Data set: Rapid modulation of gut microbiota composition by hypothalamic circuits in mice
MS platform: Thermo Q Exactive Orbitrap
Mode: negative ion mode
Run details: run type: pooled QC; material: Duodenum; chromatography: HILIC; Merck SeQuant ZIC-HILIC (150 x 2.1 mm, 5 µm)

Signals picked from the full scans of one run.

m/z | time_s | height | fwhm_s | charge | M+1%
514.3237 | 495 | 2.0e5 | 13 | - | -
256.0940 | 495 | 2.0e5 | 13 | - | -
143.0362 | 495 | 1.7e5 | 17 | - | -
456.2825 | 495 | 1.7e5 | 10 | - | -
346.1986 | 495 | 1.1e5 | 20 | - | -
461.2437 | 495 | 8.6e4 | 10 | - | -
496.3133 | 495 | 8.1e4 | 13 | - | -
525.3024 | 495 | 7.9e4 | 10 | - | -
272.1250 | 495 | 7.8e4 | 10 | - | -
145.0630 | 495 | 2.9e4 | 27 | - | -
397.2459 | 499 | 8.2e5 | 13 | 1 | 22
358.1985 | 499 | 4.7e5 | 13 | - | -
372.2143 | 499 | 3.1e5 | 13 | - | -
441.2722 | 499 | 2.5e5 | 13 | - | -
526.3241 | 499 | 1.6e5 | 10 | - | -
629.3531 | 499 | 1.2e5 | 19 | - | -
378.2040 | 499 | 1.1e5 | 10 | - | -
470.2988 | 499 | 7.6e4 | 23 | - | -
344.2194 | 502 | 8.6e5 | 13 | 1 | 13
213.1250 | 502 | 5.0e5 | 16 | - | -
293.1505 | 502 | 3.0e5 | 29 | - | -
332.1652 | 502 | 3.0e5 | 16 | - | -
313.1769 | 502 | 2.4e5 | 13 | - | -
429.2180 | 502 | 8.1e4 | 16 | - | -
334.1773 | 505 | 3.8e5 | 16 | - | -
492.3132 | 505 | 3.1e5 | 9 | - | -
144.1042 | 505 | 3.0e5 | 16 | - | -
194.0952 | 505 | 3.0e5 | 13 | - | -
195.1012 | 505 | 1.0e5 | 13 | - | -
184.0754 | 508 | 4.9e5 | 16 | - | -
248.1143 | 508 | 4.7e5 | 19 | - | -
188.0936 | 508 | 3.8e5 | 19 | - | -
211.0940 | 508 | 2.2e5 | 16 | - | -
238.1298 | 508 | 1.6e5 | 16 | - | -
186.0725 | 508 | 1.6e5 | 16 | - | -
676.3399 | 508 | 1.2e5 | 9 | 1 | 34
455.2481 | 508 | 1.2e5 | 22 | - | -
140.0115 | 508 | 1.1e5 | 16 | - | -
91.0202 | 508 | 4.8e4 | 42 | - | -
279.0840 | 508 | 4.7e4 | 16 | - | -
180.0168 | 511 | 8.9e5 | 13 | - | -
99.0096 | 511 | 8.5e5 | 13 | - | -
129.0207 | 511 | 8.2e5 | 13 | - | -
383.2301 | 511 | 8.1e5 | 13 | 1 | 20
261.1242 | 511 | 7.9e5 | 13 | 1 | 17
220.0831 | 511 | 7.7e5 | 13 | - | -
527.3190 | 511 | 5.8e5 | 10 | - | -
412.2202 | 511 | 5.5e5 | 10 | - | -
142.9997 | 511 | 5.1e5 | 13 | - | -
101.0254 | 511 | 4.8e5 | 13 | - | -
268.0825 | 511 | 4.4e5 | 13 | 1 | 30
149.0465 | 511 | 4.2e5 | 32 | - | -
298.1772 | 511 | 4.1e5 | 13 | - | -
592.2255 | 511 | 3.9e5 | 13 | 1 | 39
111.0101 | 511 | 3.8e5 | 13 | - | -
440.2512 | 511 | 3.7e5 | 19 | - | -
137.1057 | 511 | 3.7e5 | 10 | - | -
362.1755 | 511 | 3.7e5 | 10 | - | -
456.2823 | 511 | 3.2e5 | 10 | - | -
498.2916 | 511 | 3.0e5 | 32 | - | -
500.3089 | 511 | 2.8e5 | 10 | - | -
276.0174 | 511 | 2.3e5 | 10 | - | -
567.3513 | 511 | 2.3e5 | 19 | - | -
528.2820 | 511 | 2.2e5 | 19 | - | -
403.2017 | 511 | 1.8e5 | 10 | - | -
120.0138 | 511 | 1.8e5 | 13 | - | -
239.0775 | 511 | 1.8e5 | 13 | - | -
85.0300 | 511 | 1.8e5 | 16 | - | -
461.2402 | 511 | 1.5e5 | 13 | - | -
312.1929 | 511 | 1.4e5 | 13 | - | -
229.0062 | 511 | 9.8e4 | 39 | - | -
132.0137 | 511 | 9.5e4 | 13 | - | -
92.9755 | 511 | 8.8e4 | 144 | - | -
358.1782 | 511 | 8.7e4 | 16 | - | -
571.3457 | 511 | 7.8e4 | 35 | - | -
544.2796 | 511 | 7.4e4 | 13 | - | -
91.0151 | 511 | 6.9e4 | 22 | - | -
406.1979 | 511 | 5.6e4 | 26 | - | -
191.0572 | 511 | 5.3e4 | 16 | - | -
90.9901 | 511 | 4.2e4 | 62 | - | -
358.1986 | 515 | 8.7e5 | 13 | 1 | 18
154.9998 | 515 | 8.3e5 | 39 | - | -
289.0691 | 515 | 6.9e5 | 10 | - | -
322.1540 | 515 | 6.5e5 | 13 | - | -
407.2064 | 515 | 5.9e5 | 10 | - | -
415.2564 | 515 | 5.5e5 | 13 | - | -
140.9873 | 515 | 5.4e5 | 26 | - | -
227.1406 | 515 | 5.3e5 | 19 | - | -
344.1830 | 515 | 4.1e5 | 13 | - | -
429.2355 | 515 | 3.6e5 | 13 | - | -
211.0290 | 515 | 3.3e5 | 10 | - | -
415.2199 | 515 | 3.2e5 | 13 | - | -
90.9810 | 515 | 3.0e5 | 58 | - | -
145.0154 | 515 | 2.9e5 | 48 | - | -
272.0622 | 515 | 2.9e5 | 10 | - | -
133.0098 | 515 | 2.7e5 | 19 | - | -
486.2927 | 515 | 2.6e5 | 16 | 1 | 20
454.2669 | 515 | 2.5e5 | 10 | - | -
152.9874 | 515 | 2.4e5 | 10 | - | -
112.0530 | 515 | 2.3e5 | 16 | - | -
